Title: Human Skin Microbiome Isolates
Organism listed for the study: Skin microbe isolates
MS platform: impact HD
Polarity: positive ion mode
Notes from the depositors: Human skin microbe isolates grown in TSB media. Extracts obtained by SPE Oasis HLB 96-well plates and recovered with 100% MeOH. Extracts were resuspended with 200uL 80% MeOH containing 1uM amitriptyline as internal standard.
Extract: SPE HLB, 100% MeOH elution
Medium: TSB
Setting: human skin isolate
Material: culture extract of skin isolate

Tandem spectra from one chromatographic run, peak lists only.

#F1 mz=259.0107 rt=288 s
- W [up to 5%]: 149.9919 111.9950 136.0482 134.9844
- M [5 to 25%]: 166.9977 98.9433 112.9607 166.9526 184.9659 223.0260
- S [25 to 60%]: 148.9857
- Vs [over 60%]: 130.9728

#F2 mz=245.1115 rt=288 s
- M [5 to 25%]: 154.0470 103.0217 172.0892 111.9957 155.0578 217.1152 165.0872 181.0705 112.9631
- S [25 to 60%]: 124.0571 120.0511 98.0271
- Vs [over 60%]: 105.0371

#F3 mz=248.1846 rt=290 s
- W [up to 5%]: 155.0505
- M [5 to 25%]: 103.0221 124.0570 130.9734 106.0410 122.0637 120.0523 168.9623
- Vs [over 60%]: 105.0373

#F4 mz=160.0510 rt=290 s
- W [up to 5%]: 143.0241 148.9844
- M [5 to 25%]: 92.9863 115.0236 132.0520 117.0290 120.0253 131.0440 82.9439 130.9745 142.0401 111.9981
- S [25 to 60%]: 160.0508 143.0461
- Vs [over 60%]: 130.0370

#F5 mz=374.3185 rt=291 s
- W [up to 5%]: 166.9975 257.2210 331.0989 176.9843
- M [5 to 25%]: 148.9849 256.2205 130.9726 223.0307
- Vs [over 60%]: 255.2160

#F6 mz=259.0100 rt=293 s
- W [up to 5%]: 154.0488 131.9735
- M [5 to 25%]: 166.9998 112.9591 98.9422 166.9531 136.0465 86.9390
- Vs [over 60%]: 130.9729 148.9854

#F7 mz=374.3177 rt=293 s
- W [up to 5%]: 374.3187 197.1084 118.9702 257.2236 70.0286
- M [5 to 25%]: 130.9730 256.2189 223.0305 166.9984 112.9608
- S [25 to 60%]: 148.9855
- Vs [over 60%]: 255.2165

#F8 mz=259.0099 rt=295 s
- W [up to 5%]: 149.9888 183.0348
- M [5 to 25%]: 98.9414 107.0175 112.9592 166.9543 184.9663
- S [25 to 60%]: 166.9977
- Vs [over 60%]: 130.9725 148.9853

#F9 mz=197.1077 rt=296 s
- M [5 to 25%]: 72.0418 141.1111 100.0417 153.0400 155.0528 111.9959 152.0840 137.0457 125.0859 110.0277 126.0494 109.0564 130.9738
- S [25 to 60%]: 70.0269 124.0824 197.1069 169.1096
- Vs [over 60%]: 154.0478 98.0262

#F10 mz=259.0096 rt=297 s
- W [up to 5%]: 98.9396 184.9676 166.9558 197.1066 91.0213 70.0264
- M [5 to 25%]: 166.9983 112.9604 100.9574
- S [25 to 60%]: 148.9852
- Vs [over 60%]: 130.9730

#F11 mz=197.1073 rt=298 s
- W [up to 5%]: 109.0450 124.9881 114.0253
- M [5 to 25%]: 72.0426 169.1097 141.1139 137.0423 180.0796 91.0184 170.1121 100.0435 125.0427
- S [25 to 60%]: 70.0259 124.0827 197.1075 153.0406
- Vs [over 60%]: 154.0473 98.0267

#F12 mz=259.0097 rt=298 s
- W [up to 5%]: 98.9422 112.9592 107.0177 98.0272
- M [5 to 25%]: 82.9445 166.9557
- S [25 to 60%]: 148.9851 166.9977
- Vs [over 60%]: 130.9730

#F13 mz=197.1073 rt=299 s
- W [up to 5%]: 152.0824 137.0426 83.9783 124.9896 136.0846
- M [5 to 25%]: 72.0422 141.1102 111.9976 153.0406 100.0422 125.0421 155.0508
- S [25 to 60%]: 98.0263 70.0264 124.0825 197.1073 169.1084
- Vs [over 60%]: 154.0480

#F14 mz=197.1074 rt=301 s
- W [up to 5%]: 152.0801 153.0794 141.1114 180.0779
- M [5 to 25%]: 72.0422 100.0432 155.0563 153.0405 111.9965 126.0506 130.9747 110.0302
- S [25 to 60%]: 70.0265 197.1066 124.0838 169.1101
- Vs [over 60%]: 154.0482 98.0268

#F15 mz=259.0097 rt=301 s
- W [up to 5%]: 100.9583 111.9960 149.9904 82.9430 166.9543
- M [5 to 25%]: 112.9599 98.9418 167.0005 223.0309 184.9642 185.0121
- S [25 to 60%]: 148.9862
- Vs [over 60%]: 130.9726

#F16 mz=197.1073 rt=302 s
- W [up to 5%]: 130.9706 127.0542 180.0767 125.0457
- M [5 to 25%]: 153.0416 100.0430 141.1115 155.0524 137.0460 98.9430 111.9995 152.0827 195.0909 92.9862
- S [25 to 60%]: 70.0265 197.1071 124.0829 72.0414 169.1102
- Vs [over 60%]: 154.0480 98.0276

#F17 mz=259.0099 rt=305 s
- W [up to 5%]: 100.9586
- M [5 to 25%]: 166.9984 112.9595 197.1067 166.9526 98.9413
- S [25 to 60%]: 148.9865
- Vs [over 60%]: 130.9728

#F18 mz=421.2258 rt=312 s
- M [5 to 25%]: 203.0222 166.9994 322.1340 98.9426 118.9714 150.9797 112.9601 351.9517 331.9389 415.9633 82.9464 205.0211 186.9728 100.9575 411.9832
- S [25 to 60%]: 146.9552 419.1759 148.9855 221.0360
- Vs [over 60%]: 130.9726 421.2249 321.1320

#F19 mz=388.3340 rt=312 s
- W [up to 5%]: 88.0403 148.9852 84.0444
- M [5 to 25%]: 388.3309 114.0612 150.0852 133.0757 130.9736
- S [25 to 60%]: 284.2533
- Vs [over 60%]: 283.2492 132.0731

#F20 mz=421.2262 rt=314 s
- M [5 to 25%]: 166.9993 98.9421 112.9592 221.0353 371.9600 82.9444 322.1355 393.9651 415.9711 223.0264 413.9685 331.9488 329.9479 411.9825 349.9603 333.9370
- S [25 to 60%]: 321.1338 419.1758 148.9863 146.9567
- Vs [over 60%]: 130.9739 421.2224

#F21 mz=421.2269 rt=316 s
- M [5 to 25%]: 112.9602 362.2612 321.1332 211.1251 331.9369 221.0367 223.0702
- S [25 to 60%]: 166.9988
- Vs [over 60%]: 130.9731 148.9867

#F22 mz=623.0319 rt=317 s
- W [up to 5%]: 291.9264 269.9236 353.9472 329.9473 290.9137 373.9559
- M [5 to 25%]: 393.9630 475.9903 455.9829 413.9721 415.9654 331.9426 541.0069 351.9506 289.9297 395.9586 457.9792
- S [25 to 60%]: 477.9857 558.0157
- Vs [over 60%]: 540.0040 623.0316

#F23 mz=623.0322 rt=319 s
- W [up to 5%]: 395.9581 353.9452 287.9338
- M [5 to 25%]: 475.9898 393.9640 455.9809 413.9698 415.9659 331.9431 351.9489 541.0059 457.9783 289.9301
- S [25 to 60%]: 477.9849 558.0152
- Vs [over 60%]: 540.0042 623.0315

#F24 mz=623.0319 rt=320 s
- W [up to 5%]: 287.9340 329.9475 395.9606 125.9625 269.9211
- M [5 to 25%]: 393.9637 455.9825 475.9891 415.9660 413.9705 331.9429 351.9519 541.0076 289.9301 457.9787 373.9574 353.9461 290.9149
- S [25 to 60%]: 477.9858 558.0154
- Vs [over 60%]: 540.0038 623.0322

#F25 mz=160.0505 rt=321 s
- W [up to 5%]: 118.0314 131.0403
- M [5 to 25%]: 115.0233 117.0276 142.0368
- S [25 to 60%]: 160.0512 143.0462 132.0526
- Vs [over 60%]: 130.0360

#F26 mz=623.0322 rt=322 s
- W [up to 5%]: 373.9561 290.9127 125.9628 291.9279 269.9222
- M [5 to 25%]: 475.9896 455.9825 413.9699 415.9659 331.9434 351.9504 541.0056 289.9289 457.9789 353.9464 311.9358 395.9586
- S [25 to 60%]: 477.9857 558.0156 393.9635
- Vs [over 60%]: 540.0041 623.0315

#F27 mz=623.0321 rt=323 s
- W [up to 5%]: 291.9263 287.9344 333.9390 478.9832 353.9442 395.9583 329.9472 269.9218
- M [5 to 25%]: 393.9631 475.9894 455.9828 413.9705 331.9427 415.9665 541.0070 351.9506 289.9310 457.9771
- S [25 to 60%]: 477.9848 558.0151
- Vs [over 60%]: 540.0034 623.0314

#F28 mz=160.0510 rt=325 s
- M [5 to 25%]: 143.0468 117.0280 115.0235 92.9854 131.0409 142.0373 91.0193 82.9443
- S [25 to 60%]: 160.0499 132.0520
- Vs [over 60%]: 130.0364

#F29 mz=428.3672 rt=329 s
- W [up to 5%]: 81.0352 109.0701 197.0586
- M [5 to 25%]: 310.2722 428.3727 95.0513 130.9734 148.9850 215.1215 197.1096
- Vs [over 60%]: 309.2667

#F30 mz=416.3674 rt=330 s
- W [up to 5%]: 109.0685 299.2712 95.0511 284.2539
- M [5 to 25%]: 298.2686 283.2492 416.3649
- Vs [over 60%]: 297.2656

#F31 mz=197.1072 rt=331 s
- M [5 to 25%]: 141.1110 169.1089 153.0380 72.0409 100.0410 155.0520 130.9739 142.1143 125.0891
- S [25 to 60%]: 70.0266 124.0821 197.1065
- Vs [over 60%]: 154.0477 98.0257

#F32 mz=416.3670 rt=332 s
- W [up to 5%]: 119.0567
- M [5 to 25%]: 284.2538 416.3701
- S [25 to 60%]: 283.2491 298.2686
- Vs [over 60%]: 297.2653

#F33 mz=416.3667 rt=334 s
- W [up to 5%]: 299.2731 119.0571
- M [5 to 25%]: 284.2525 416.3668
- S [25 to 60%]: 283.2490 298.2687
- Vs [over 60%]: 297.2653

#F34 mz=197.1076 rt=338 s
- M [5 to 25%]: 141.1106 72.0424 153.0387 111.9951 100.0432 137.0469 155.0491 91.0174 121.0446
- S [25 to 60%]: 124.0823 98.0269 197.1066 70.0269 169.1095
- Vs [over 60%]: 154.0473

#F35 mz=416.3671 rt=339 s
- W [up to 5%]: 150.0868 283.2489 313.2849 297.2684 84.0446 119.0568
- M [5 to 25%]: 114.0603 133.0764 88.0403
- S [25 to 60%]: 312.2868 416.3661
- Vs [over 60%]: 311.2822 132.0736

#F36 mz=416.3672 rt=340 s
- W [up to 5%]: 283.2509 88.0404 313.2835
- M [5 to 25%]: 416.3669 114.0604 133.0761 150.0862
- S [25 to 60%]: 312.2845
- Vs [over 60%]: 311.2824 132.0735

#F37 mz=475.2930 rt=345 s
- W [up to 5%]: 147.0904 251.1161
- M [5 to 25%]: 308.1020 364.1679 252.0338 311.2840 253.0343
- Vs [over 60%]: 251.0309 307.0968 363.1624

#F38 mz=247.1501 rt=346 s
- M [5 to 25%]: 148.0594 154.0462 98.0264 107.0287 165.0864 130.9715 125.0593 99.0299
- S [25 to 60%]: 120.0506
- Vs [over 60%]: 124.0575

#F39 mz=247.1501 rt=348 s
- M [5 to 25%]: 148.0606 83.0246 103.0221 165.0897 70.0264 65.9940 112.9599 98.0266 125.0608
- S [25 to 60%]: 120.0514 154.0483
- Vs [over 60%]: 124.0569

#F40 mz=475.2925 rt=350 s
- W [up to 5%]: 419.2263 365.1725 123.0104 473.3135
- M [5 to 25%]: 308.1022 252.0335
- S [25 to 60%]: 364.1657
- Vs [over 60%]: 251.0311 307.0973 363.1629

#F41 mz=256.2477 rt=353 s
- W [up to 5%]: 109.0695 121.0743
- M [5 to 25%]: 88.0408 116.0780 102.0580
- Vs [over 60%]: 256.2477

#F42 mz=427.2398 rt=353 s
- W [up to 5%]: 188.9907 95.0508 215.1199 301.1266
- M [5 to 25%]: 427.2402 312.2848 315.1086 167.0793
- Vs [over 60%]: 311.2821

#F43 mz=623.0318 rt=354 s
- W [up to 5%]: 125.9620 333.9378 395.9605 353.9440 290.9157 291.9262
- M [5 to 25%]: 475.9901 393.9632 455.9824 415.9658 331.9422 413.9701 351.9492 541.0074 289.9292 373.9543 457.9773 269.9224
- S [25 to 60%]: 477.9850 558.0153
- Vs [over 60%]: 540.0038 623.0316

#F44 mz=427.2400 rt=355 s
- W [up to 5%]: 315.1039 301.1249 95.0526 146.0917 327.2783
- M [5 to 25%]: 312.2902 167.0806
- S [25 to 60%]: 427.2387
- Vs [over 60%]: 311.2824

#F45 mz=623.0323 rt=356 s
- W [up to 5%]: 291.9254 333.9391 290.9150 287.9344 395.9571 309.9395
- M [5 to 25%]: 393.9638 475.9886 455.9821 413.9710 415.9660 331.9429 541.0062 351.9506 457.9790 289.9298 353.9463 373.9583
- S [25 to 60%]: 477.9848 558.0145
- Vs [over 60%]: 540.0042 623.0312

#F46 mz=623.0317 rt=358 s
- W [up to 5%]: 287.9338 269.9219 290.9135 333.9385 125.9623 373.9564 353.9464 559.0179
- M [5 to 25%]: 393.9629 475.9892 455.9825 415.9672 413.9700 331.9435 541.0043 351.9503 289.9289 457.9767
- S [25 to 60%]: 477.9852 558.0152
- Vs [over 60%]: 540.0034 623.0320

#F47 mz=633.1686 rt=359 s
- W [up to 5%]: 354.2594 483.2281 304.2466
- M [5 to 25%]: 353.2545
- Vs [over 60%]: 633.1683

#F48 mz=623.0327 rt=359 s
- W [up to 5%]: 373.9569 478.9819 287.9347 333.9396 395.9576
- M [5 to 25%]: 393.9626 475.9880 455.9832 415.9656 413.9711 331.9427 541.0046 351.9494 289.9298 457.9803 291.9257 269.9232 290.9127
- S [25 to 60%]: 477.9854 558.0148
- Vs [over 60%]: 540.0035 623.0311

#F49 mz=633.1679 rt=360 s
- M [5 to 25%]: 353.2571 483.2291 108.0085 630.4525
- Vs [over 60%]: 633.1676

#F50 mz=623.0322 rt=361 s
- W [up to 5%]: 329.9469 125.9621 269.9217 478.9780
- M [5 to 25%]: 393.9633 475.9893 455.9827 413.9706 415.9659 331.9437 541.0064 351.9500 457.9789 289.9299 353.9448
- S [25 to 60%]: 477.9850 558.0156
- Vs [over 60%]: 540.0039 623.0316

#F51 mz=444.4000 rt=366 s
- W [up to 5%]: 313.2878 299.2500 84.0462 325.3011 326.2982 81.0329
- M [5 to 25%]: 444.3988
- S [25 to 60%]: 312.2850
- Vs [over 60%]: 311.2829

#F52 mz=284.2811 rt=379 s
- W [up to 5%]: 116.0750 144.1076 97.0666
- M [5 to 25%]: 88.0395 102.0593
- Vs [over 60%]: 284.2801

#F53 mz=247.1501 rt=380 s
- W [up to 5%]: 172.0900 103.0207 121.0544 125.0607
- M [5 to 25%]: 120.0503 154.0478 165.0876 98.0278 107.0289
- S [25 to 60%]: 148.0607
- Vs [over 60%]: 124.0574

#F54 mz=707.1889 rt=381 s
- W [up to 5%]: 564.5057 565.5106 299.0467 538.4862 311.2804 705.5085 184.0514 223.0399 523.4744 381.2899 194.9825
- M [5 to 25%]: 563.5046 537.4841
- Vs [over 60%]: 707.1878

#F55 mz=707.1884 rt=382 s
- W [up to 5%]: 537.4886 565.5258 538.4905 381.2923 523.4694 705.4955 559.1312 357.0579 135.0848 184.0495 137.1052 81.0350 194.9828
- M [5 to 25%]: 563.5005 564.5076
- Vs [over 60%]: 707.1877

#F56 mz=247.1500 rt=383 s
- W [up to 5%]: 125.0571 165.0852
- M [5 to 25%]: 148.0601 120.0501 154.0479 98.0269 107.0294
- Vs [over 60%]: 124.0573

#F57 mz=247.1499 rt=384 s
- W [up to 5%]: 165.0889 70.0257 98.0267 189.0915 103.0212 166.0898
- M [5 to 25%]: 120.0507 154.0458 107.0278 149.0599 125.0592
- S [25 to 60%]: 148.0604
- Vs [over 60%]: 124.0570

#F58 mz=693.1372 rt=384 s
- W [up to 5%]: 123.0876 299.2466 137.1046 550.4976 194.9806 309.2710
- M [5 to 25%]: 551.5028 312.2863 524.4763 678.1259 549.4860
- S [25 to 60%]: 675.1306 523.4673 677.1238 676.1271
- Vs [over 60%]: 693.1349 311.2813

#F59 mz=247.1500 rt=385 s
- W [up to 5%]: 83.0248 70.0263 149.0592 172.0883 125.0421 105.0397 137.0430
- M [5 to 25%]: 120.0508 154.0467 165.0890 125.0624 107.0266 98.0266
- S [25 to 60%]: 148.0610
- Vs [over 60%]: 124.0573

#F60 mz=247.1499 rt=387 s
- W [up to 5%]: 103.0217 125.0389 83.0264 172.0884 98.0259
- M [5 to 25%]: 148.0607 120.0505 107.0284 165.0872 154.0478
- Vs [over 60%]: 124.0579

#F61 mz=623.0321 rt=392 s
- W [up to 5%]: 333.9399 395.9599
- M [5 to 25%]: 455.9827 413.9704 415.9651 331.9431 351.9506 541.0060 289.9308 457.9801 269.9214 373.9555 291.9257 353.9447 290.9145 478.9798
- S [25 to 60%]: 477.9847 558.0161 475.9893 393.9631
- Vs [over 60%]: 540.0038 623.0308

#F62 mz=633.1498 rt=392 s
- W [up to 5%]: 355.0628 361.0160 356.0618 358.0521 227.0243 223.0446 226.0283 299.0464 225.0344 285.9990 373.0930 360.0248 286.9925 301.0454 284.9940 343.0092 359.0201 341.0052
- M [5 to 25%]: 357.0591
- Vs [over 60%]: 633.1495

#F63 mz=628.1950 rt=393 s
- M [5 to 25%]: 357.0588 281.0354 224.0459 300.0508 285.9948 429.0830 341.0061 625.0331 149.0171 73.0079 266.9850 301.0473 372.0894 361.0106
- S [25 to 60%]: 223.0441 356.0623 299.0496 284.9970 225.0250 359.0208 371.0926
- Vs [over 60%]: 355.0606
